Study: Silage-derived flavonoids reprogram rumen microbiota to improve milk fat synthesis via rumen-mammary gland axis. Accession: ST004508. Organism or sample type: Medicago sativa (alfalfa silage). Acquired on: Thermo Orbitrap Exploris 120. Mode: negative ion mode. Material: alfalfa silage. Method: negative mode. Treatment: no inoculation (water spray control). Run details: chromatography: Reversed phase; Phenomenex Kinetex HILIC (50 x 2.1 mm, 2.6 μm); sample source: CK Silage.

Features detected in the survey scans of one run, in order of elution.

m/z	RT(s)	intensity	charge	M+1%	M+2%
243.1704	144	1.9e6	1	16	-
496.1346	144	1.5e6	1	32	-
502.1550	144	1.3e6	1	22	-
475.1359	145	1.6e6	1	26	29
266.0660	145	1.2e6	1	16	16
277.1548	145	1.0e6	-	-	-
252.0868	146	3.7e6	-	-	-
453.1503	146	1.1e6	1	19	-
695.2548	146	3.0e6	1	38	-
359.1001	146	2.2e6	1	12	-
544.1921	146	9.4e5	1	31	-
319.1177	146	5.7e6	1	16	-
211.0279	146	1.8e6	-	-	-
271.0966	147	2.6e6	1	19	-
393.1290	147	1.6e6	1	22	-
121.0288	147	1.5e6	-	-	-
281.0534	147	1.1e6	-	-	-
293.0993	147	9.3e5	-	-	-
261.0869	148	7.3e6	1	14	-
538.1184	148	1.6e6	1	25	-
178.0502	148	1.2e6	-	-	-
93.0342	148	6.5e6	1	7	-
189.0760	148	1.4e6	-	-	-
351.1287	148	1.1e6	-	-	-
223.1352	148	3.6e6	1	11	-
301.1394	148	1.9e6	-	-	-
259.1286	148	1.5e6	-	-	-
491.1391	149	6.3e6	1	21	5
711.2496	149	2.6e6	1	34	11
303.1801	149	1.7e6	-	-	-
293.1230	149	1.5e6	-	-	-
307.0560	149	1.1e6	-	-	-
305.1595	149	1.0e6	-	-	-
151.0394	149	3.9e6	1	10	-
215.0109	149	2.7e6	1	10	31
177.0186	149	1.7e6	-	-	-
359.0757	149	1.6e6	1	17	-
197.0811	150	3.2e6	1	12	-
319.1290	150	1.9e6	1	23	-
107.0498	150	1.5e6	-	-	-
